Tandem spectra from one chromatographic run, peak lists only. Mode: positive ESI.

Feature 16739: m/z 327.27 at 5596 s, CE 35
228.11:57 | 250.25:64 | 279.15:120 | 292.36:81 | 297.14:197 | 310.16:999 | 310.99:107.

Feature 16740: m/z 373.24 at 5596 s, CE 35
123.14:83 | 149.35:92 | 150.92:103 | 167.25:66 | 178.23:150 | 196.93:53 | 211.09:63 | 213.24:50 | 215.26:111 | 221.15:67 | 229.18:46 | 234.89:46 | 237.29:56 | 247.23:60 | 249.40:90 | 253.05:136 | 267.07:100 | 279.25:541 | 281.23:432 | 293.36:59 | 302.55:96 | 316.22:40 | 317.17:70 | 324.25:48 | 332.33:54 | 337.26:41 | 338.83:217 | 339.62:79 | 351.95:118 | 354.62:529 | 355.32:999 | 356.12:88 | 368.79:52 | 370.96:111.

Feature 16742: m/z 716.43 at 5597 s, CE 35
278.90:71 | 285.24:60 | 341.40:69 | 593.29:125 | 595.54:191 | 642.51:147 | 699.24:999.

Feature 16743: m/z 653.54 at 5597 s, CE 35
247.39:43 | 265.21:106 | 337.34:43 | 342.01:50 | 369.50:64 | 371.28:69 | 383.32:52 | 389.52:58 | 439.14:60 | 443.31:80 | 467.39:45 | 537.59:54 | 541.22:41 | 635.65:999 | 636.93:83.

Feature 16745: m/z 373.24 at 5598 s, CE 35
207.14:70 | 215.71:46 | 226.48:48 | 261.24:68 | 265.44:102 | 267.34:56 | 279.29:159 | 281.19:85 | 285.15:54 | 301.09:59 | 308.97:41 | 319.34:49 | 329.18:56 | 337.44:81 | 339.47:63 | 354.34:129 | 355.23:999 | 356.02:62.

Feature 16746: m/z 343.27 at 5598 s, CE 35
160.94:41 | 247.37:67 | 249.34:100 | 301.11:40 | 301.77:44 | 307.33:57 | 325.25:999.

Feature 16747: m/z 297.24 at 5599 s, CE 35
197.06:57 | 198.13:97 | 236.55:74 | 240.16:87 | 256.59:65 | 280.09:999 | 281.19:159.

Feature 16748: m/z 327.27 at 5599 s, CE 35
214.12:57 | 228.06:79 | 250.26:50 | 279.28:131 | 292.20:67 | 297.15:264 | 310.19:999 | 311.21:165.

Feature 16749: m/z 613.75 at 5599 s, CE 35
255.20:145 | 357.87:129 | 359.69:184 | 371.39:302 | 374.96:179 | 391.21:95 | 409.28:198 | 465.32:74 | 491.29:54 | 540.97:267 | 552.89:229 | 564.66:267 | 577.66:141 | 578.70:241 | 595.41:392 | 596.33:999.

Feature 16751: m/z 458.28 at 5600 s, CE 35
149.05:84 | 156.94:59 | 185.10:224 | 189.01:133 | 201.44:370 | 207.06:83 | 209.10:157 | 270.02:54 | 277.61:64 | 314.50:114 | 316.18:272 | 319.07:219 | 323.13:69 | 346.12:171 | 348.48:334 | 369.12:97 | 381.35:151 | 382.44:202 | 397.36:156 | 399.14:188 | 400.18:106 | 401.27:121 | 403.36:91 | 405.73:178 | 409.27:76 | 422.23:179 | 423.36:349 | 426.76:249 | 438.53:196 | 439.49:159 | 440.36:999 | 441.65:311.

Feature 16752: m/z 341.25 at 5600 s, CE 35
211.17:54 | 324.68:97 | 325.41:999.

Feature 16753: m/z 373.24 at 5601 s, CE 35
149.30:58 | 182.97:125 | 265.22:65 | 273.05:61 | 279.13:179 | 281.24:310 | 338.46:76 | 342.27:44 | 355.35:999 | 357.04:56.

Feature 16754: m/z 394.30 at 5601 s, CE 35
159.00:480 | 172.49:227 | 181.25:358 | 201.15:194 | 345.21:259 | 353.28:735 | 374.64:461 | 375.99:999.

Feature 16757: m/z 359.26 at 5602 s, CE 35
247.24:65 | 251.32:269 | 265.31:121 | 341.34:999.

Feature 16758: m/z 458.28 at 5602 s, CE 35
137.03:243 | 161.45:85 | 167.28:416 | 179.22:137 | 234.74:220 | 243.33:534 | 277.45:148 | 283.58:103 | 305.85:128 | 335.35:124 | 346.56:866 | 364.35:189 | 367.18:262 | 409.26:290 | 411.90:716 | 412.79:352 | 426.55:596 | 429.38:251 | 431.15:189 | 438.29:93 | 439.97:999 | 441.18:157.

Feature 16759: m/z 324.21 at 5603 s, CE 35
268.16:999.

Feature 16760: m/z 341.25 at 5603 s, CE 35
123.12:65 | 124.93:44 | 147.00:44 | 307.27:88 | 325.30:999.

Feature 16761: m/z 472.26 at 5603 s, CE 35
148.84:154 | 150.99:161 | 159.14:185 | 160.93:123 | 169.15:113 | 170.41:264 | 171.10:248 | 179.05:230 | 183.11:284 | 191.02:331 | 217.96:136 | 218.90:341 | 225.28:144 | 237.24:222 | 265.02:237 | 284.14:181 | 331.64:221 | 339.46:355 | 341.99:206 | 346.40:113 | 349.45:335 | 361.36:325 | 378.14:123 | 385.85:284 | 401.52:305 | 405.05:102 | 417.47:624 | 422.35:137 | 423.11:632 | 430.80:999 | 436.37:227 | 437.24:292 | 450.01:251 | 454.20:975 | 455.30:548 | 463.06:532.

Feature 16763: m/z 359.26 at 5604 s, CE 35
173.10:44 | 247.10:65 | 251.31:296 | 265.25:108 | 315.09:42 | 341.31:999.

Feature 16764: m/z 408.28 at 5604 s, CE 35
182.56:803 | 203.05:840 | 205.04:434 | 299.48:271 | 306.19:296 | 318.27:180 | 323.53:267 | 341.29:362 | 342.98:559 | 349.93:263 | 354.38:279 | 357.16:498 | 359.54:196 | 361.35:313 | 372.59:999 | 377.11:246 | 390.38:599.

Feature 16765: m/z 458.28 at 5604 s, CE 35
182.00:139 | 211.20:934 | 285.38:402 | 293.21:378 | 308.43:210 | 331.11:332 | 348.64:190 | 358.12:139 | 369.14:139 | 389.03:128 | 402.84:127 | 409.31:237 | 422.42:689 | 439.84:999.

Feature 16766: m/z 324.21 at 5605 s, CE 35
268.21:999.

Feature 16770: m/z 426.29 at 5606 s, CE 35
175.18:42 | 213.45:46 | 239.16:43 | 245.36:159 | 253.13:91 | 260.48:45 | 279.49:65 | 281.08:84 | 310.36:67 | 313.56:88 | 324.24:43 | 327.15:122 | 338.82:83 | 344.34:57 | 381.88:55 | 384.97:113 | 385.83:54 | 390.46:290 | 391.25:70 | 394.64:51 | 396.30:101 | 406.64:77 | 408.07:999 | 409.25:473 | 417.37:76.

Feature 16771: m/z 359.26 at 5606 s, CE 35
247.32:59 | 251.24:370 | 265.29:184 | 341.33:999.

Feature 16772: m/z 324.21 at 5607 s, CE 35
212.09:43 | 268.18:999.

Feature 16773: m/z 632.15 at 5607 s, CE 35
287.27:280 | 381.33:580 | 502.97:304 | 579.10:301 | 586.27:337 | 596.35:999 | 597.13:242 | 601.88:174 | 613.69:309.

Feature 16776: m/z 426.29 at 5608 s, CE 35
171.47:164 | 184.91:93 | 236.07:117 | 245.18:42 | 265.92:153 | 269.18:100 | 281.27:141 | 291.70:50 | 304.19:54 | 339.47:286 | 342.52:46 | 352.22:87 | 357.21:282 | 359.32:97 | 380.45:48 | 390.44:195 | 395.31:138 | 408.14:999 | 409.47:262.

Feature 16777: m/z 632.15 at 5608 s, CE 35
286.93:51 | 293.54:110 | 381.57:178 | 391.42:85 | 408.62:184 | 454.78:122 | 456.14:53 | 496.90:103 | 500.34:64 | 501.41:151 | 502.37:49 | 530.44:71 | 556.17:78 | 559.73:142 | 577.83:57 | 578.70:858 | 586.90:95 | 589.95:97 | 596.81:999 | 597.53:291 | 600.06:201.

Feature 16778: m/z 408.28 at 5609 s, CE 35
128.07:248 | 136.98:104 | 153.19:124 | 168.83:113 | 172.88:155 | 187.11:218 | 202.35:187 | 205.31:786 | 225.34:202 | 237.23:113 | 239.29:200 | 247.43:134 | 259.34:245 | 264.83:999 | 267.13:158 | 281.18:234 | 287.15:145 | 296.57:281 | 323.64:127 | 327.26:961 | 333.27:82 | 341.52:114 | 343.24:281 | 349.02:202 | 355.26:764 | 358.98:496 | 390.41:673 | 391.30:556 | 393.67:306.

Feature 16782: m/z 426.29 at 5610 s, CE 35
147.14:102 | 183.08:135 | 211.19:45 | 224.36:69 | 238.92:171 | 241.03:82 | 281.32:57 | 303.45:265 | 307.79:70 | 312.14:59 | 314.16:242 | 322.04:54 | 327.36:90 | 334.19:81 | 354.28:72 | 357.17:102 | 362.15:137 | 377.52:410 | 384.73:112 | 390.20:326 | 391.28:157 | 396.19:128 | 406.26:46 | 407.24:177 | 408.27:999 | 409.14:200.

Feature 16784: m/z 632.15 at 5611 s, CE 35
264.24:74 | 282.78:94 | 299.19:116 | 311.42:79 | 341.38:59 | 345.77:81 | 356.40:109 | 388.61:106 | 395.56:61 | 413.31:42 | 431.34:73 | 439.15:50 | 442.38:46 | 448.78:97 | 469.64:221 | 477.50:110 | 504.86:43 | 510.53:54 | 519.45:42 | 540.02:51 | 546.53:68 | 558.21:109 | 566.21:42 | 573.45:70 | 575.58:173 | 578.92:999 | 582.28:51 | 585.62:41 | 587.26:45 | 596.17:200 | 597.02:804 | 614.14:293 | 615.14:98.

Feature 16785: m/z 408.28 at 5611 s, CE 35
167.07:125 | 182.71:84 | 193.10:73 | 199.00:219 | 205.20:74 | 206.01:339 | 207.49:123 | 208.56:74 | 224.15:235 | 231.36:135 | 243.37:261 | 251.16:209 | 257.16:176 | 259.12:155 | 261.32:197 | 263.40:149 | 267.30:240 | 271.07:83 | 281.12:127 | 286.13:124 | 287.12:269 | 298.19:147 | 299.39:80 | 304.28:152 | 313.65:68 | 337.28:150 | 354.29:279 | 355.57:140 | 358.15:91 | 359.72:96 | 366.96:281 | 373.15:581 | 379.45:187 | 390.33:999 | 391.36:808 | 398.80:345.

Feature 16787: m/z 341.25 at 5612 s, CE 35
158.99:41 | 169.04:51 | 173.01:87 | 211.19:74 | 247.21:60 | 305.54:70 | 323.38:999.

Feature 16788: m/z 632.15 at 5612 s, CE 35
225.03:44 | 227.24:62 | 277.11:72 | 287.08:49 | 314.87:196 | 352.81:289 | 375.40:180 | 389.15:50 | 421.56:126 | 446.37:158 | 452.92:44 | 533.51:59 | 534.26:71 | 553.25:41 | 575.55:121 | 579.91:818 | 581.41:85 | 583.28:69 | 587.46:157 | 595.33:132 | 597.62:527 | 615.20:999 | 615.83:50.

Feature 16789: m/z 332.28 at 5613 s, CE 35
153.14:61 | 155.25:109 | 196.72:78 | 203.27:452 | 209.20:144 | 220.49:65 | 226.81:289 | 239.32:140 | 243.21:161 | 246.13:197 | 276.30:72 | 279.33:999 | 283.14:914 | 290.99:82 | 297.00:222 | 315.07:267.

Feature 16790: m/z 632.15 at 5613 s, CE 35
363.33:102 | 581.21:999 | 590.74:130.

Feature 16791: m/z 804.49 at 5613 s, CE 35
353.50:60 | 373.42:93 | 383.45:77 | 387.25:62 | 400.98:54 | 555.05:71 | 577.97:44 | 637.54:111 | 671.64:76 | 683.11:95 | 699.05:58 | 699.79:47 | 711.62:58 | 769.11:171 | 784.46:56 | 785.33:59 | 787.25:999.

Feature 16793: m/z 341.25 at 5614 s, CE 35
169.05:75 | 173.06:90 | 247.13:82 | 295.32:66 | 305.28:46 | 323.34:999.

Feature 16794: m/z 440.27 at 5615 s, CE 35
143.03:85 | 149.21:59 | 170.93:41 | 179.21:50 | 183.18:47 | 189.05:45 | 211.13:50 | 225.26:49 | 245.33:144 | 289.32:63 | 295.48:91 | 299.50:77 | 305.84:40 | 324.08:46 | 339.20:47 | 363.40:67 | 378.69:73 | 384.22:63 | 385.22:60 | 386.52:61 | 387.91:57 | 394.37:187 | 399.07:64 | 402.87:106 | 404.75:359 | 421.27:89 | 422.20:999 | 423.21:77.

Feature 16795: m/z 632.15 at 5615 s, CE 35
292.11:369 | 464.52:220 | 477.36:478 | 579.68:999 | 597.80:368.

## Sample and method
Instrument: LTQ-FT (Thermo Fisher Scientific)
Sample: blank or medium control
Project: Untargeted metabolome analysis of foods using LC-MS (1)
